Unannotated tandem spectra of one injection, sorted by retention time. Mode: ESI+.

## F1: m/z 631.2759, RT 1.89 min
mz,intensity
129.1031,24
166.0547,15
166.0634,14
188.0791,15
196.0739,16
199.1066,12
202.1298,14
227.1096,14
244.1297,30
245.1071,13
258.9732,13
263.1047,100
300.7849,13
336.1440,14
390.0835,15
393.1480,13
430.0207,14
474.7281,17
514.3167,12
525.2984,13
613.2571,15
631.2756,43

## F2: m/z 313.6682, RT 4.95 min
mz,intensity
48.0005,14
83.0531,13
85.0304,15
86.0969,14
116.0728,16
118.1196,13
131.0047,15
146.0566,14
149.0557,15
165.1032,14
188.0491,14
201.1080,16
206.0591,43
207.0637,15
221.1191,15
239.1220,13
241.0903,19
273.1317,100
274.1348,21
277.2147,13
278.2516,14
311.1819,12

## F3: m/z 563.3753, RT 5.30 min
mz,intensity
96.0513,10
106.0643,10
110.0712,12
139.1141,12
166.0883,10
176.1220,12
191.0353,11
194.9929,10
268.1323,13
272.8008,11
302.1868,12
320.9933,10
342.1816,11
377.8685,12
381.1836,13
393.0620,12
403.0127,10
439.2468,11
481.0259,11
498.9258,11
521.2703,11
563.3756,100

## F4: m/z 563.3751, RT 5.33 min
mz,intensity
86.0970,13
198.0724,10
239.1223,10
245.1262,13
260.1138,11
267.3061,10
289.1436,10
293.2074,10
298.1574,10
323.1159,10
349.1150,11
357.6840,13
367.2859,10
378.9629,10
387.6849,12
411.9290,10
430.9165,10
433.1105,11
456.2783,10
470.2781,10
473.9626,11
563.3773,100

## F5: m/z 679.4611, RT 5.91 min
mz,intensity
86.0987,10
89.0622,8
104.0510,9
115.0344,9
133.0661,8
144.0693,9
157.1251,8
175.1389,15
191.8436,8
249.1195,8
272.1375,9
393.2386,9
424.2605,8
425.1086,8
430.8744,8
436.9035,9
465.2469,8
561.4944,8
604.8533,8
617.8024,8
638.7344,9
679.4604,100

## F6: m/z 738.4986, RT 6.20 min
mz,intensity
115.0391,16
132.1042,15
148.9556,14
159.1368,18
166.9903,18
230.0329,20
306.2730,18
308.2906,16
323.3031,31
325.1899,15
329.1271,16
341.2242,15
359.8696,15
377.0475,15
392.1970,22
411.2169,16
437.1957,100
438.1983,14
495.0894,15
523.0115,17
614.5135,19
738.5054,88

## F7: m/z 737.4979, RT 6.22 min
mz,intensity
54.0833,12
117.0908,11
136.0727,10
161.0031,11
175.0385,11
175.1331,10
191.1223,10
210.1201,13
212.1392,9
228.0985,9
323.3031,9
426.7729,10
437.1906,43
437.2845,9
438.1918,17
440.2451,9
452.0523,8
477.9633,8
515.1313,10
533.9294,9
663.0707,9
737.5018,100

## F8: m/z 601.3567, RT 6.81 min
mz,intensity
80.9452,9
89.0622,10
176.0663,7
183.1419,8
187.0526,7
191.0102,8
211.1261,7
212.1370,8
218.9928,7
220.7851,7
228.9798,7
262.8554,6
267.1562,19
343.1636,7
427.2689,7
455.2963,11
456.2992,7
457.1825,7
463.0157,6
530.3680,7
553.8940,7
601.3548,100

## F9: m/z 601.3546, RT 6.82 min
mz,intensity
87.0495,6
135.1217,6
169.0508,10
181.0762,7
193.0294,6
199.1198,6
211.1304,23
252.7757,6
275.0014,6
322.7795,7
357.1870,27
358.1836,7
358.2363,8
361.1431,6
381.9518,6
423.1394,7
427.2632,7
429.0319,6
455.2906,10
475.3260,6
512.2674,6
601.3555,100

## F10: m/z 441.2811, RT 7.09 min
mz,intensity
102.9466,9
104.0387,10
116.0651,8
144.9935,13
147.0985,12
183.1497,12
192.9822,9
197.1141,29
211.0379,11
211.1243,10
235.1389,9
253.1361,17
254.1426,10
254.8244,8
255.1482,10
267.1542,37
269.1578,9
309.7103,10
327.9570,8
397.2535,8
439.3080,8
441.2772,100

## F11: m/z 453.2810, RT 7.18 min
mz,intensity
93.0686,12
119.0852,14
131.0035,11
165.1134,13
183.0993,20
199.9904,11
218.1612,13
262.1019,14
265.1338,13
279.1530,23
293.1693,22
297.1484,14
302.1000,12
302.9091,12
324.2171,12
331.2115,13
333.2311,14
363.1256,11
371.1588,16
416.2773,11
447.9340,11
453.2844,100

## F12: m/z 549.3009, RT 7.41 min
mz,intensity
80.0606,8
104.9884,13
120.9297,6
149.0158,8
150.0257,9
198.2289,9
229.1575,8
233.1117,18
234.1041,6
271.1459,8
275.2753,8
285.1414,6
291.2701,8
340.3158,9
379.1696,100
379.2567,7
380.1698,11
396.3000,8
460.9821,7
495.2289,7
507.2006,6
547.3497,7

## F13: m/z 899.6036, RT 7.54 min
mz,intensity
455.2971,85
456.2991,22
457.3036,9
467.2960,100
468.2978,27
469.3013,8
471.2670,13
472.2666,4

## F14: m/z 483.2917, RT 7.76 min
mz,intensity
95.0833,10
121.0651,11
123.0439,11
142.0198,16
166.8908,12
191.9316,10
205.1423,12
215.1180,11
281.1338,10
286.2264,14
295.1478,28
307.1793,10
309.1668,27
310.1620,10
327.1765,10
367.2404,16
368.2343,11
379.8216,11
391.3092,10
433.2047,11
481.3195,15
483.2898,100

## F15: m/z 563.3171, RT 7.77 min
mz,intensity
66.9550,10
103.1223,8
104.9943,10
111.0470,7
129.0562,15
146.9974,8
149.0192,11
207.9077,9
229.1271,9
234.1151,9
243.1068,8
250.1088,7
257.9472,9
313.1520,9
365.1433,9
377.1454,9
379.1668,100
380.1674,13
393.1837,43
394.1953,12
561.3333,10
561.3905,8

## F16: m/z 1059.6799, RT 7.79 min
mz,intensity
171.1377,4
541.3339,100
542.3350,36
543.3379,10

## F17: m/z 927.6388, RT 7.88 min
mz,intensity
339.2883,5
469.3150,98
469.3899,7
470.3166,28
471.3200,8
481.3134,100
482.3146,32
483.3157,5
520.8300,4

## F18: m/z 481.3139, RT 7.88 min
mz,intensity
82.0742,1
96.0922,1
179.1476,1
202.1074,1
210.9951,1
211.1292,3
212.1385,1
238.2959,1
266.3253,1
275.2325,1
279.1545,1
293.1712,22
294.1754,5
310.0365,1
317.0979,1
338.1118,1
353.2014,1
391.0583,2
407.2794,2
422.1550,1
425.2731,1
481.3137,100

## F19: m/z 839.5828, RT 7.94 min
mz,intensity
233.1132,6
234.1098,5
238.9096,5
346.0232,5
381.2580,5
385.1634,4
391.0653,6
462.2456,5
469.3014,4
479.1864,5
479.9482,5
480.2183,4
481.1641,5
481.2620,4
481.3109,100
482.3197,33
483.3178,10
484.3088,6
488.2059,6
685.4277,5
783.4896,6
837.5651,4

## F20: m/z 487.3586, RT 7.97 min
mz,intensity
86.1006,12
118.9940,10
127.0856,15
135.1149,8
140.0604,10
141.9370,9
158.9921,10
182.0808,11
227.0917,11
233.1093,27
255.1264,12
276.8573,8
312.2453,10
313.2156,8
316.9840,11
321.7412,11
368.9713,9
382.2006,13
404.2423,8
420.2086,9
460.3377,9
487.3596,100

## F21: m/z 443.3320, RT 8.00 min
mz,intensity
96.0863,9
131.0898,9
151.0451,9
162.1331,9
164.9294,8
176.0582,8
191.0321,10
202.1071,10
233.1194,10
234.1130,10
251.1347,8
253.1866,10
255.1897,10
260.9539,8
284.1885,8
330.2762,7
337.0593,9
343.1413,7
353.0177,8
378.2271,9
441.2939,8
443.3349,100

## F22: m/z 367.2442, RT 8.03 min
mz,intensity
109.1033,11
109.1179,8
115.0396,13
124.1203,12
144.0980,14
156.0803,16
184.8840,28
225.0502,14
268.2622,11
269.1616,9
286.1830,9
306.1457,9
324.1312,14
324.3264,100
324.3818,8
356.7443,8
362.0619,10
365.1323,7
365.1931,12

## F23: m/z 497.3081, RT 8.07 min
mz,intensity
111.0471,7
117.0546,16
137.0209,9
161.0664,7
164.9269,7
180.1091,8
184.1736,7
211.1323,20
228.1653,6
243.0789,7
309.1650,48
310.1668,11
327.7126,9
369.1811,7
381.2607,21
382.2703,6
382.6747,6
397.3847,7
400.7961,7
437.2026,8
495.3921,7
497.3061,100

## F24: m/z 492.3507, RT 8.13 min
mz,intensity
73.9234,12
95.0851,12
97.0642,13
101.9024,12
106.9317,13
111.0804,13
117.0560,38
118.0588,13
120.0065,12
123.1143,11
125.1297,26
153.1290,26
159.0633,16
171.1626,12
205.1990,13
218.1137,13
229.1509,11
249.1505,12
269.1771,100
270.1757,24
373.1636,12
381.2715,12

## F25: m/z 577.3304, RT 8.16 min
mz,intensity
104.9926,10
117.0866,6
118.0954,6
149.0187,19
215.1116,6
233.1105,20
242.2855,6
244.9726,6
273.1805,8
280.1806,5
379.1667,100
380.1694,24
381.1880,7
393.1832,7
407.1978,40
408.1959,13
410.0974,6
458.9851,6
494.9351,6
575.3631,6
575.4085,9
577.3283,15

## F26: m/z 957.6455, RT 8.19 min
mz,intensity
175.0361,5
284.8555,6
291.1608,5
295.1789,5
309.1697,6
334.8873,4
400.7957,5
407.2206,5
416.1021,5
448.2529,5
452.3701,6
483.3296,41
484.3210,11
484.3356,7
497.3078,100
498.3098,43
499.3113,11
500.3040,5
576.5158,4
673.6588,5
685.4453,5
719.2583,5

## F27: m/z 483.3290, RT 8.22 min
mz,intensity
200.8880,1
205.8918,1
211.1283,5
212.1311,2
239.1620,1
267.1559,6
281.1685,2
283.0670,1
293.1829,1
295.1870,23
296.1877,5
313.2148,1
318.1070,1
417.8277,1
464.3639,1
483.3290,100

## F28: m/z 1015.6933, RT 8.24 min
mz,intensity
127.9767,8
232.9343,7
253.1708,12
305.1410,10
349.2690,8
377.2072,9
408.0840,7
483.3281,100
483.3908,7
484.3315,26
485.3360,8
501.1028,8
505.3571,8
555.3503,25
555.4467,9
556.2682,10
556.3520,8
557.3551,15
562.2811,8
685.4265,13
755.4013,8
760.1951,8

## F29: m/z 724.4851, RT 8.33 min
mz,intensity
85.0304,7
129.0563,11
135.1195,7
169.0448,7
181.1588,10
182.1667,7
199.1673,17
210.2016,7
213.0820,10
239.1588,16
437.3246,8
495.2591,10
530.1850,7
531.2686,7
534.4367,7
583.3840,8
607.3880,10
663.4608,13
685.4344,100
686.4401,52
687.4449,9
721.5176,7

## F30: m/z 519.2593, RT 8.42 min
mz,intensity
121.1003,8
177.1019,7
227.0139,9
238.1608,8
249.1385,11
251.0500,8
255.1201,8
307.1483,9
317.1508,7
322.0980,11
322.1693,7
343.1233,10
357.1349,8
360.7279,9
363.1757,16
420.2416,7
429.0363,8
449.2687,7
459.3360,8
478.5129,10
515.3454,11
519.2599,100

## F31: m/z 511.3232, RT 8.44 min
mz,intensity
117.0593,10
138.0582,10
178.1216,11
180.0583,12
238.1205,9
258.1322,10
280.9236,12
283.1839,13
293.0568,10
309.1656,21
310.1758,10
311.2945,10
311.3244,10
323.1800,47
324.1889,16
345.1509,12
357.1117,12
395.2747,24
471.2170,11
473.7578,10
509.3426,18
511.3221,100

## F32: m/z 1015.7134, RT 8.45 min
mz,intensity
140.0649,6
176.9270,8
220.0971,8
353.2638,8
361.9667,7
374.0976,10
506.4836,7
511.3106,7
511.3539,7
512.3253,6
571.3915,6
577.5045,6
617.4016,7
655.2275,7
673.7106,6
681.3014,7
685.4320,100
686.2032,7
686.4324,40
686.5834,7
687.4375,14
1013.6154,7

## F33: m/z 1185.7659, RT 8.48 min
mz,intensity
229.1448,4
523.3231,100
523.3996,8
524.3276,39
525.3231,13
528.2265,5

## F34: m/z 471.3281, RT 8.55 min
mz,intensity
98.1038,16
176.0768,27
184.1655,15
184.8904,17
229.1573,17
241.1889,18
251.0486,21
289.1194,25
301.1434,16
307.1067,25
310.0465,19
311.2945,18
312.2988,30
328.3283,15
356.2410,17
363.1790,21
368.3528,47
369.3558,16
370.3608,17
384.9608,15
468.4436,18
471.3277,100

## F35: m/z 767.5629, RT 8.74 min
mz,intensity
95.0872,8
102.0591,9
103.0697,8
117.1040,8
211.1275,14
235.1359,8
255.2308,10
267.9200,8
339.1756,8
351.1487,8
381.0971,9
395.1485,8
395.1762,9
395.2750,100
395.7375,8
396.2750,9
415.2997,8
485.7667,9
509.7458,9
511.2011,11
517.3050,8
663.4459,10

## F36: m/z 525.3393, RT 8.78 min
mz,intensity
131.0878,6
160.0569,6
161.9790,6
164.1189,7
175.0367,6
176.0718,6
211.1194,7
245.0764,7
250.2603,7
251.1290,5
252.0181,7
309.1646,17
319.2540,6
337.1990,36
337.2498,6
409.2930,12
409.3242,8
410.2885,10
454.2805,5
501.3220,6
523.5964,9
525.3403,100

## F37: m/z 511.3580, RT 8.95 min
mz,intensity
83.0893,11
130.1652,15
135.1125,10
161.0036,10
164.0397,11
174.1564,12
197.0801,10
200.8600,10
239.2325,11
256.2586,10
257.7494,10
274.2733,10
289.2445,11
295.1848,21
296.1883,13
323.2154,10
327.1803,11
349.2593,11
463.3152,10
508.4502,10
509.3406,13
511.3579,100

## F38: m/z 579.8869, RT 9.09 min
mz,intensity
87.0420,22
87.0995,22
121.0979,23
123.1153,56
133.0820,21
134.0515,27
145.0994,25
203.1370,39
204.0674,23
242.1932,26
273.7794,23
301.2172,21
327.2257,23
328.3137,22
335.1677,26
368.3510,100
392.1747,23
410.3237,23
474.3120,26
479.9570,22
561.5410,23
577.4391,41

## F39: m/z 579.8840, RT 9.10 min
mz,intensity
87.0437,20
173.0771,17
199.1224,18
220.9740,18
258.1547,20
281.2504,19
295.3004,20
322.1296,19
324.2811,19
328.3245,20
343.2296,21
353.2642,19
359.2074,19
365.2267,19
368.3495,100
369.0128,22
369.3542,28
435.3837,17
482.1021,18
487.2921,17
547.3489,23
578.3793,26

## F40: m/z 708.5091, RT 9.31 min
mz,intensity
131.0806,14
204.1581,16
242.8492,23
331.2374,15
387.9771,14
495.2616,76
496.2678,27
551.3269,76
552.3271,45
553.3476,17
593.3911,15
607.3909,67
608.4001,31
663.4537,100
664.4512,40
665.4524,23
685.4347,92
686.4391,61
687.4336,16
701.4017,17
705.5138,17
708.5012,14

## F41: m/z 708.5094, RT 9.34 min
mz,intensity
136.9534,19
253.8894,20
292.2375,18
351.0858,17
369.0016,17
448.0515,20
481.1339,18
484.8300,19
495.2620,100
496.2648,28
497.2567,27
551.1556,20
551.3297,64
552.3295,32
607.3856,95
608.3979,52
609.3909,20
663.4540,80
664.4553,40
690.5121,18
705.5104,21
708.5107,18

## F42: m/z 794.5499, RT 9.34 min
mz,intensity
53.9067,14
86.0947,15
128.1049,14
130.0950,14
130.1582,28
131.1665,17
132.1029,45
135.1148,14
169.1093,14
242.0449,14
251.0466,15
261.0632,15
339.1613,16
495.2654,22
496.2664,23
551.3268,45
552.3302,32
553.3218,14
607.3900,78
608.3986,42
663.4476,100
664.4575,74

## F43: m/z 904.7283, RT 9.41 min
mz,intensity
83.0603,14
152.1121,17
159.1373,13
177.1069,15
210.0515,14
211.8589,17
241.1803,14
242.2829,100
243.1284,12
243.2833,50
265.1613,13
283.0000,14
423.2985,12
480.3490,15
516.8982,12
540.9818,12
581.4190,15
607.3813,20
663.4455,49
685.4330,18
685.5162,17
735.0347,13

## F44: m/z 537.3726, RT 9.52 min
mz,intensity
86.0435,16
131.0308,14
154.0678,11
171.0668,13
184.8921,15
194.1220,13
255.2535,13
256.2613,15
260.2482,12
262.1083,13
282.2789,21
283.2761,15
302.8434,12
329.2477,12
349.2308,28
353.2386,13
367.2415,80
367.2959,14
368.2420,29
382.2668,15
475.3480,12
537.3751,100

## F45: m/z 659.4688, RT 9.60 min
mz,intensity
90.9786,12
139.1468,10
166.0882,11
176.0638,18
189.0538,10
223.1220,10
231.0815,10
232.1404,12
301.1714,11
307.1125,10
383.1406,15
439.2065,25
494.6895,11
495.2648,100
551.3293,98
551.4173,10
552.3182,12
607.3918,46
607.4865,10
657.2610,10
657.5057,13
659.4762,36

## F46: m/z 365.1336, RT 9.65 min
mz,intensity
86.0618,100
119.0872,66
140.0625,46
149.1308,65
166.1519,74
183.1781,76
185.1703,74
243.1718,58
245.2843,62
251.0873,53
266.1755,57
273.2501,41
281.9775,78
310.1968,61
319.2282,65
332.1754,91
332.9222,53
351.4059,51
363.1667,76

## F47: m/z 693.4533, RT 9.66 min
mz,intensity
103.0152,4
116.0822,4
145.0850,3
211.0949,4
248.9028,4
249.1067,5
329.2291,4
332.2805,3
437.2125,10
438.2161,6
440.2418,4
472.9836,4
495.2802,5
504.4768,4
505.3477,13
506.3514,8
551.4957,4
608.3872,6
689.4357,4
690.5094,3
691.5186,9
693.4524,100

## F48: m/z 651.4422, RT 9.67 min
mz,intensity
95.0891,9
118.0870,9
126.0499,9
129.0719,9
144.0238,9
223.0918,13
251.1976,9
275.2055,10
275.2648,9
284.2587,9
333.1398,9
363.1969,11
408.1761,9
454.2918,10
463.3008,14
464.3102,14
537.2982,10
590.4026,10
648.4381,13
649.3894,19
649.4354,18
651.4405,100

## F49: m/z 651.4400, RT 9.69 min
mz,intensity
47.0479,8
99.0807,8
211.1367,9
223.0965,17
233.0766,10
253.1810,10
262.1398,8
284.1460,8
326.1592,8
408.2768,10
456.3021,13
463.2994,35
530.3715,10
560.7634,8
568.4204,8
569.4255,10
590.3986,18
607.3796,8
646.4240,8
647.4351,12
649.4208,16
651.4407,100

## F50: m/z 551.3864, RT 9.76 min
mz,intensity
95.8717,5
126.1010,7
193.1183,14
208.1308,6
211.1297,9
215.1786,6
236.1278,10
255.2258,6
263.1786,6
363.2486,21
364.2525,11
379.1953,7
381.2598,65
382.2596,26
391.2864,7
435.7602,6
505.8832,10
525.2921,7
541.2996,6
548.2734,6
549.3569,10
551.3879,100

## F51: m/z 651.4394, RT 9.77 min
mz,intensity
89.0651,11
120.9839,9
123.9980,8
279.9843,9
283.1365,11
288.0075,9
290.1571,11
381.2577,40
383.2610,9
440.2409,9
445.4450,10
463.2995,29
464.3005,16
477.3854,9
590.4136,19
591.3933,14
597.0132,9
648.3997,14
648.4341,11
649.3173,19
649.4372,16
651.4385,100

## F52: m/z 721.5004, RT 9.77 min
mz,intensity
89.0638,15
91.0522,14
104.1075,15
117.0908,14
157.0997,15
176.0578,14
247.2429,13
306.6944,17
385.1937,16
439.2113,15
495.2675,40
551.3221,36
551.3896,29
552.3289,17
552.3932,20
564.3083,16
607.3890,44
608.3823,27
663.4633,30
664.4562,16
685.4311,100
721.5026,14

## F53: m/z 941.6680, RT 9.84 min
mz,intensity
190.8976,6
215.1560,5
339.1686,5
365.2765,5
413.2693,11
459.1100,5
505.9207,5
517.4141,5
538.7513,6
550.4092,5
551.3904,100
551.4935,8
552.3932,34
553.3528,9
553.3914,9
554.3691,4
554.4097,7
573.3993,5
575.3813,5
681.6084,5
859.5533,5
939.6208,7

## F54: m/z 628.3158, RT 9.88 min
mz,intensity
116.8935,8
217.2432,10
224.1030,10
242.2905,8
252.9909,9
285.8133,11
294.2088,8
306.9638,10
307.8281,9
348.2906,8
355.2366,9
397.3535,10
407.6791,10
413.2572,9
441.2162,13
444.7716,8
497.2775,100
498.2911,19
499.2840,14
500.2939,9
625.4892,9
628.3097,18

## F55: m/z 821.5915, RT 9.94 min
mz,intensity
160.0711,11
210.1230,12
215.1611,10
243.1588,14
261.1599,14
265.0183,11
266.7914,11
269.1312,10
277.2202,15
312.1493,11
321.0945,10
413.3524,13
430.3326,15
447.3139,10
498.1375,12
519.7935,10
651.4663,10
654.4528,11
766.4485,10
805.7508,10
819.5213,14
821.5942,100

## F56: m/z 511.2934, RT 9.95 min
mz,intensity
96.0609,14
107.0964,12
121.1022,14
136.0778,12
176.0346,11
176.0689,25
213.1255,11
235.1728,13
243.2433,12
253.1108,18
256.2630,19
257.2607,11
271.0695,13
284.3127,14
318.8593,13
351.2199,15
366.2383,12
429.7775,13
449.3611,15
495.5205,15
509.3913,13
511.2943,100

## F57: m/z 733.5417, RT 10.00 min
mz,intensity
86.1080,16
89.0566,20
117.0870,28
133.0842,29
171.1006,19
193.0847,17
195.0371,20
233.1712,20
243.1597,16
262.1630,16
303.7088,25
371.1702,23
403.1918,20
446.3701,16
567.3320,18
591.5296,17
615.4382,18
627.3958,21
699.4583,17
730.0104,18
730.2736,16
733.5391,100

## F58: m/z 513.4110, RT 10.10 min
mz,intensity
129.0425,6
151.1158,5
171.9673,5
209.9909,5
228.2251,6
256.2605,12
269.0372,4
282.2379,5
283.2539,5
288.2477,5
345.1535,6
384.3444,5
457.2859,9
458.2834,6
458.3643,5
469.3326,5
473.3339,5
492.4801,5
502.3492,5
511.3499,7
511.3882,5
513.4114,100

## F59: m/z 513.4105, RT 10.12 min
mz,intensity
81.0723,3
107.9715,4
184.8894,3
219.1665,3
220.9357,4
256.2651,3
283.2647,5
309.3332,4
319.8649,3
322.3014,3
335.8054,3
371.1550,6
411.3317,3
455.3375,4
458.2974,3
458.3694,4
462.4301,3
499.3294,3
505.3399,3
510.0969,4
511.3731,5
513.4131,100

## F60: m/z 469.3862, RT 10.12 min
mz,intensity
86.0933,6
87.0477,9
157.0131,5
164.1009,6
212.2404,6
243.2218,6
246.0325,5
260.9124,4
269.2073,5
269.3149,5
321.1318,6
332.1543,5
369.2731,5
373.0800,6
395.2085,5
421.4117,6
425.3221,5
426.3640,6
466.5221,5
467.3206,8
467.5441,5
469.3860,100

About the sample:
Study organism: Homo sapiens
Instrument: maXis
Preparation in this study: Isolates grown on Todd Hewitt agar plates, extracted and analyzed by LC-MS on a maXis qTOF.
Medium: Todd Hewitt agar
Material: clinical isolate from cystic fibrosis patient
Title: CF Strains Todd Hewitt Agar
Repository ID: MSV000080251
